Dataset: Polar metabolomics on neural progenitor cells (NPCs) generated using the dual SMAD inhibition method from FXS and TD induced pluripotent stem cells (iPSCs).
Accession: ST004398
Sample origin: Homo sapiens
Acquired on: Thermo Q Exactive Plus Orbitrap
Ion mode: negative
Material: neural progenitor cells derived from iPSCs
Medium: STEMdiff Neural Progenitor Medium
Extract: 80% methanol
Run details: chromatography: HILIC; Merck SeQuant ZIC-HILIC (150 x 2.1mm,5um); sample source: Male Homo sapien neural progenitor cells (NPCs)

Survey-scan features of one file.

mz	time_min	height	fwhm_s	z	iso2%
83.024	0.13	1.4e7	10	-	-
105.045	0.13	2.7e6	16	-	-
123.055	0.13	2.2e6	7	-	-
111.055	0.13	1.5e6	7	-	-
138.066	0.13	1.4e6	29	-	-
107.035	0.18	6.1e6	6	-	-
123.055	0.25	1.8e6	9	-	-
92.024	0.27	2.1e6	14	-	-
106.040	0.47	2.8e7	9	1	-
107.035	0.47	9.6e6	16	-	-
92.024	0.47	2.5e6	6	-	-
123.055	0.47	1.9e6	10	-	-
106.040	0.66	3.6e7	6	-	-
92.024	0.66	3.1e6	14	-	-
105.045	0.66	2.9e6	6	-	-
106.040	0.75	4.0e7	7	1	-
107.035	0.75	1.6e7	13	-	-
131.035	0.75	4.4e6	49	-	-
121.051	0.75	2.6e6	30	-	-
123.055	0.75	2.4e6	17	-	-
90.008	0.75	1.6e6	26	-	-
86.023	0.80	1.6e6	7	-	-
92.024	0.90	4.0e6	10	1	-
107.035	0.92	1.6e7	20	-	-
91.029	0.92	6.6e6	60	-	-
136.050	0.92	3.3e6	16	-	-
105.045	0.92	3.2e6	22	-	-
121.051	0.92	2.8e6	13	-	-
81.044	0.92	2.6e6	23	1	-
86.023	0.92	1.9e6	22	-	-
138.066	0.92	1.6e6	60	1	-
94.003	0.92	1.5e6	9	-	-
92.024	0.99	2.9e6	24	-	-
123.055	1.11	2.4e6	13	-	-
106.040	1.14	3.4e7	27	1	-
83.024	1.14	1.1e7	10	-	-
132.056	1.14	7.9e6	30	-	-
105.045	1.14	2.7e6	9	1	69
130.040	1.14	2.6e6	30	-	-
136.050	1.14	2.4e6	23	-	-
121.051	1.14	2.2e6	14	-	-
105.045	1.26	2.5e6	9	-	-
123.055	1.26	2.1e6	6	-	-
83.024	1.40	1.1e7	9	-	-
81.044	1.40	2.4e6	10	-	-
82.040	1.40	1.8e6	9	-	-
86.023	1.40	1.6e6	6	-	-
105.044	1.42	2.5e6	7	-	-
123.055	1.42	2.2e6	11	-	-
107.043	1.42	1.7e6	14	-	-
83.024	1.45	8.7e6	4	-	-
83.024	1.52	7.8e6	9	-	-
106.040	1.64	4.4e7	10	1	2
107.035	1.64	1.7e7	20	1	-
83.024	1.64	1.3e7	9	-	-
109.039	1.64	1.1e7	33	-	-
145.051	1.64	7.9e6	20	1	3
91.029	1.64	6.3e6	46	-	-
134.035	1.64	4.1e6	30	1	-
148.051	1.64	4.0e6	20	-	-
92.024	1.64	4.0e6	13	-	-
105.045	1.64	3.9e6	20	1	63
131.035	1.64	3.8e6	20	1	-
157.051	1.64	3.3e6	20	1	-
136.050	1.64	3.3e6	19	-	-
150.066	1.64	3.2e6	20	-	-
130.040	1.64	3.2e6	20	-	-
171.067	1.64	3.2e6	20	1	-
121.051	1.64	3.1e6	17	1	-
133.051	1.64	2.8e6	20	1	-
122.035	1.64	2.7e6	9	1	-
124.050	1.64	2.5e6	29	-	-
93.008	1.64	1.7e6	19	-	-
121.039	1.64	1.6e6	33	-	-
138.066	1.64	1.5e6	17	-	-
144.056	1.64	1.4e6	20	1	44
172.062	1.64	1.4e6	19	-	-
90.008	1.64	1.4e6	20	-	-
106.040	1.74	3.4e7	6	-	-
106.040	1.83	3.3e7	6	-	-
83.024	1.83	1.0e7	6	-	-
885.551	1.85	3.0e6	9	1	-
887.566	1.85	1.8e6	9	1	19
265.148	1.90	1.4e6	10	1	6
283.264	1.91	4.0e6	11	1	2
106.040	1.95	4.3e7	4	-	-
255.233	1.95	7.2e6	15	1	1
92.024	1.95	3.6e6	24	-	-
124.050	1.95	2.4e6	11	-	-
311.187	1.97	3.8e6	8	1	3
227.201	1.97	1.7e6	10	1	-
293.176	2.00	3.5e6	9	1	2
820.572	2.00	3.4e6	28	-	-
374.245	2.00	2.5e6	9	1	3
792.541	2.00	2.1e6	20	1	-
818.557	2.00	1.5e6	17	1	-
309.171	2.00	3.9e6	9	1	-
106.040	2.02	3.7e7	6	-	-
122.035	2.02	2.9e6	29	-	-
821.576	2.07	1.5e6	28	-	-
157.122	2.14	3.3e6	10	1	-
143.107	2.19	3.7e6	4	1	-
221.082	2.19	1.8e6	7	1	-
106.040	2.35	4.2e7	7	-	-
107.035	2.35	1.5e7	11	-	-
83.024	2.38	1.2e7	26	-	-
86.023	2.38	2.0e6	80	-	-
107.035	2.42	1.9e7	7	-	-
297.134	2.45	2.4e7	5	1	2
129.055	2.45	9.1e6	7	1	-
135.044	2.47	2.0e6	26	1	-
106.040	2.56	4.7e7	10	1	-
136.050	2.56	3.7e6	28	-	-
123.055	2.56	3.2e6	30	-	-
122.035	2.56	3.2e6	24	1	5
124.050	2.56	2.7e6	58	1	-
121.039	2.56	1.7e6	31	-	-
125.034	2.56	1.6e6	124	-	-
92.024	2.59	4.0e6	26	-	-
149.000	2.64	2.0e6	11	1	-
89.023	2.78	1.9e6	154	-	-
83.024	2.85	1.2e7	21	-	-
454.318	2.85	1.9e6	26	1	5
190.054	3.02	4.0e6	27	-	-
106.040	3.13	4.0e7	13	-	-
353.049	3.13	1.9e6	15	1	4
107.035	3.18	2.2e7	53	1	-
132.056	3.18	1.2e7	73	-	-
131.035	3.18	5.8e6	27	1	21
148.051	3.18	4.8e6	124	1	-
120.055	3.18	4.7e6	123	1	5
157.051	3.18	4.7e6	36	1	-
118.040	3.18	4.5e6	30	1	-
130.040	3.18	4.4e6	76	1	8
171.067	3.18	4.2e6	76	-	-
186.078	3.18	3.2e6	44	-	-
147.067	3.18	2.8e6	124	1	-
175.062	3.18	2.4e6	44	-	-
90.008	3.18	2.1e6	16	-	-
144.056	3.18	2.0e6	77	1	42
198.078	3.18	1.9e6	44	-	-
172.062	3.18	1.9e6	27	-	-
189.077	3.18	1.8e6	29	1	-
146.071	3.18	1.8e6	78	1	11
146.035	3.18	1.7e6	29	-	-
173.082	3.18	1.7e6	123	1	-
202.073	3.18	1.6e6	33	-	-
187.062	3.18	1.6e6	46	1	-
160.051	3.18	1.5e6	44	-	-
213.089	3.18	1.4e6	19	-	-
109.039	3.21	1.3e7	124	-	-
145.051	3.21	1.1e7	43	1	-
91.029	3.21	8.5e6	124	1	28
134.035	3.21	5.0e6	123	-	-
92.024	3.21	4.7e6	29	1	-
105.045	3.21	4.7e6	87	1	64
136.050	3.21	4.1e6	84	-	-
121.051	3.21	4.0e6	73	1	-
122.035	3.21	4.0e6	44	-	-
123.055	3.21	3.4e6	30	-	-
93.008	3.21	2.3e6	14	-	-
162.066	3.21	2.3e6	124	-	-
149.046	3.21	1.9e6	29	-	-
173.046	3.21	1.8e6	76	1	-
177.077	3.21	1.7e6	44	1	-
108.055	3.21	1.5e6	124	-	-
137.034	3.21	1.4e6	124	-	-
96.055	3.21	1.4e6	123	-	-
161.046	3.21	1.4e6	29	-	-
83.024	3.23	1.4e7	11	-	-
81.044	3.23	3.2e6	93	-	-
107.024	3.23	3.0e6	124	1	-
124.050	3.23	2.9e6	66	-	-
110.035	3.23	2.5e6	75	-	-
99.019	3.23	2.2e6	124	-	-
108.019	3.23	2.0e6	110	-	-
138.066	3.23	1.9e6	83	-	-
111.055	3.23	1.9e6	74	-	-
114.018	3.23	1.7e6	74	-	-
94.003	3.23	1.5e6	14	-	-
94.979	3.30	4.0e6	124	-	-
106.040	3.32	3.8e7	4	-	-
123.055	3.35	2.6e6	9	-	-
106.040	3.42	4.9e7	14	1	-
123.044	3.66	2.2e6	261	-	-
110.035	3.66	1.6e6	13	-	-
83.024	3.68	1.2e7	4	-	-
106.040	3.71	3.9e7	10	-	-
107.035	3.71	1.6e7	10	-	-
132.056	3.71	9.6e6	24	-	-
92.024	3.71	3.6e6	21	-	-
121.051	3.71	3.1e6	24	-	-
82.040	3.71	2.6e6	124	1	-
111.055	3.71	1.6e6	47	-	-
114.018	3.71	1.5e6	85	-	-
138.066	3.71	1.4e6	9	-	-
94.979	3.75	4.1e6	24	-	-
122.035	3.90	2.2e6	9	-	-
107.035	3.97	2.0e7	14	-	-
83.024	3.97	1.1e7	7	-	-
105.045	3.97	4.4e6	11	-	-
92.024	3.97	4.1e6	17	1	-
122.035	3.97	3.7e6	20	-	-
121.051	3.97	3.6e6	27	-	-
107.043	3.97	3.1e6	33	-	-
81.044	3.97	2.6e6	33	-	-
110.035	3.97	2.2e6	36	-	-
93.008	3.97	2.1e6	61	-	-
138.066	3.97	1.7e6	48	-	-
123.055	4.02	3.0e6	31	-	-
105.044	4.16	3.4e6	7	-	-
108.019	4.16	1.6e6	13	-	-
107.035	4.18	1.8e7	14	-	-
107.043	4.18	2.3e6	21	-	-
441.210	4.21	3.7e6	13	1	7
105.045	4.23	3.4e6	13	-	-
220.101	4.25	4.5e7	19	1	4
87.007	4.25	3.0e6	14	-	-
89.023	4.28	1.8e6	28	-	-
439.212	4.28	1.4e6	17	-	-
93.033	4.39	2.2e6	21	-	-
111.055	4.39	1.5e6	10	-	-
437.214	4.42	4.6e6	16	1	-
218.103	4.44	5.7e7	21	1	-
106.040	4.46	4.7e7	10	-	-
92.024	4.46	4.4e6	11	-	-
83.024	4.49	1.4e7	77	-	-
105.045	4.49	4.0e6	16	-	-
81.044	4.49	3.3e6	16	1	-
123.055	4.49	3.1e6	16	-	-
86.023	4.49	2.2e6	98	-	-
106.040	4.54	4.3e7	21	-	-
88.039	4.58	1.4e6	26	-	-
92.024	4.63	3.0e6	7	1	-
89.023	4.63	2.0e6	26	-	-
93.033	4.68	2.4e6	18	-	-
92.024	4.70	3.6e6	10	-	-
81.044	4.70	2.9e6	14	-	-
123.055	4.70	2.9e6	11	-	-
107.043	4.70	2.4e6	7	-	-
130.050	4.70	2.3e6	18	1	-
123.055	4.77	1.9e6	4	-	-
190.072	4.77	1.8e6	21	1	-
121.028	4.77	1.7e6	71	-	-
148.050	4.80	2.8e6	6	-	-
164.071	4.82	9.2e6	14	1	-
89.023	4.94	4.5e6	7	-	-
106.040	4.96	4.0e7	9	1	-
120.055	4.99	3.8e6	43	-	-
105.045	4.99	3.3e6	13	-	-
81.044	4.99	3.0e6	17	1	-
160.060	5.06	4.5e6	17	1	-
107.035	5.08	2.1e7	34	1	-
109.039	5.08	1.3e7	78	-	-
132.056	5.08	1.1e7	61	-	-
145.051	5.08	1.0e7	26	1	4
131.035	5.08	5.4e6	16	-	-
148.051	5.08	4.8e6	24	-	-
120.055	5.08	4.6e6	17	-	-
105.044	5.08	4.5e6	6	-	-
157.051	5.08	4.2e6	26	1	-
118.040	5.08	4.2e6	26	-	-
121.051	5.08	4.0e6	31	-	-
122.035	5.08	3.8e6	6	-	-
133.051	5.08	3.8e6	34	1	-
150.066	5.08	3.4e6	63	1	-
186.078	5.08	3.3e6	26	-	-
159.067	5.08	3.2e6	60	-	-
123.055	5.08	3.1e6	43	1	-
107.043	5.08	3.1e6	10	1	-
175.062	5.08	2.3e6	60	-	-
198.078	5.08	1.9e6	34	-	-
187.062	5.08	1.8e6	23	-	-
90.008	5.08	1.8e6	24	-	-
144.056	5.08	1.8e6	29	-	-
172.062	5.08	1.7e6	26	-	-
173.046	5.08	1.7e6	34	-	-
146.035	5.08	1.7e6	26	-	-
202.073	5.08	1.6e6	26	-	-
213.089	5.08	1.3e6	17	-	-
164.046	5.08	1.3e6	26	-	-
116.024	5.08	1.3e6	23	-	-
89.023	5.10	2.1e8	11	1	-
94.979	5.10	6.1e6	78	-	-
92.024	5.10	4.0e6	23	-	-
93.033	5.13	2.2e6	26	-	-
187.041	5.15	1.8e7	13	1	1
90.026	5.15	7.3e6	14	-	-
186.045	5.15	4.8e6	13	1	25
89.020	5.15	1.9e6	11	-	-
91.027	5.15	1.6e6	16	-	-
93.008	5.18	2.0e6	26	-	-
91.029	5.20	7.3e6	40	-	-
163.061	5.20	3.5e6	60	1	4
146.045	5.20	3.0e6	14	-	-
81.044	5.20	2.8e6	26	1	-
108.019	5.20	1.9e6	27	-	-
86.023	5.20	1.8e6	25	-	-
138.066	5.20	1.7e6	46	-	-
87.007	5.20	1.4e6	20	-	-
106.040	5.22	4.0e7	4	1	-
105.044	5.22	3.3e6	4	-	-
122.035	5.22	2.9e6	13	-	-
107.024	5.22	2.7e6	27	-	-
95.024	5.22	1.7e6	27	-	-
149.046	5.22	1.6e6	60	-	-
94.003	5.22	1.3e6	13	-	-
89.023	5.27	2.0e8	9	-	-
130.086	5.30	1.0e7	14	1	-
89.023	5.32	9.8e7	6	-	-
93.033	5.32	2.3e6	18	-	-
196.072	5.41	1.3e7	13	1	-
217.083	5.41	5.5e6	14	1	-
89.023	5.44	4.0e7	14	-	-
105.044	5.44	3.5e6	8	-	-
134.035	5.44	3.4e6	13	-	-
92.024	5.44	3.3e6	13	1	-
128.034	5.46	1.8e7	6	-	-
121.028	5.51	1.9e6	8	-	-
79.955	5.51	1.4e6	8	-	-
434.172	5.53	7.9e6	14	1	4
455.182	5.53	6.0e6	14	1	4
120.055	5.53	2.4e6	7	-	-
82.040	5.55	2.1e6	7	-	-
122.975	5.55	1.8e6	13	-	-
259.073	5.56	1.3e6	47	-	-
107.035	5.58	1.9e7	10	-	-
134.035	5.58	4.1e6	8	-	-
105.044	5.58	3.8e6	8	-	-
238.089	5.58	2.2e6	15	-	-
79.955	5.58	1.8e6	8	-	-
235.076	5.58	1.6e6	12	1	68
237.091	5.58	3.9e8	15	1	1
475.190	5.58	3.0e7	14	1	-
128.034	5.60	3.4e7	14	1	-
239.087	5.62	1.8e7	15	1	3
477.184	5.62	2.5e6	14	-	-
82.040	5.72	1.7e6	10	-	-
427.103	5.72	1.4e6	22	1	5
107.035	5.74	9.2e6	6	-	-
429.118	5.77	2.8e6	10	1	3
497.173	5.79	4.6e6	30	-	-
146.045	5.81	8.8e6	4	-	-
106.040	5.84	2.7e7	7	-	-
107.035	5.84	1.3e7	13	-	-
126.018	5.84	1.4e6	14	-	-
144.029	5.86	2.9e6	14	1	6
146.045	5.88	2.6e7	6	-	-
89.023	5.88	1.9e7	9	-	-
91.029	5.88	5.1e6	21	-	-
74.023	5.91	1.5e6	31	-	-
116.034	5.93	2.4e6	17	1	-
147.048	5.93	1.5e6	14	-	-
338.073	5.93	1.4e6	17	1	-
98.023	5.95	2.1e6	34	-	-
189.040	6.00	1.5e6	16	-	-
106.040	6.05	3.2e7	7	-	-
107.035	6.05	1.5e7	14	-	-
91.029	6.05	5.1e6	7	-	-
91.029	6.12	4.7e6	6	-	-
89.023	6.15	1.1e7	20	-	-
191.019	6.34	4.2e6	17	1	-
106.040	6.36	4.4e7	16	-	-
83.024	6.36	1.0e7	47	-	-
92.024	6.36	3.9e6	65	1	-
136.050	6.36	3.8e6	43	1	-
122.035	6.36	3.8e6	7	1	5
107.024	6.36	2.5e6	28	-	-
121.040	6.36	2.0e6	64	-	-
82.040	6.36	1.9e6	63	-	-
93.008	6.36	1.8e6	7	-	-
90.008	6.36	1.8e6	14	-	-
149.046	6.36	1.8e6	7	-	-
95.024	6.36	1.6e6	44	-	-
177.077	6.36	1.6e6	64	-	-
144.056	6.36	1.5e6	64	-	-
161.046	6.36	1.5e6	7	-	-
173.046	6.36	1.5e6	28	-	-
107.035	6.38	2.0e7	11	1	-
109.039	6.38	1.1e7	67	-	-
145.051	6.38	8.8e6	28	1	4
131.035	6.38	5.0e6	7	1	22
148.051	6.38	4.5e6	64	-	-
134.035	6.38	4.1e6	28	1	-
157.051	6.38	3.9e6	7	1	-
120.055	6.38	3.9e6	47	1	6
121.051	6.38	3.7e6	63	1	-
118.040	6.38	3.6e6	28	1	-
171.067	6.38	3.6e6	63	1	-
82.028	6.38	3.6e6	70	-	-
105.045	6.38	3.5e6	31	-	-
130.040	6.38	3.4e6	63	-	-
163.062	6.38	3.3e6	64	1	5
133.051	6.38	3.1e6	63	-	-
159.067	6.38	3.0e6	28	1	-
186.078	6.38	2.9e6	28	1	9
123.055	6.38	2.8e6	75	-	-
81.044	6.38	2.7e6	60	1	-
124.050	6.38	2.6e6	7	-	-
175.062	6.38	2.5e6	7	1	-
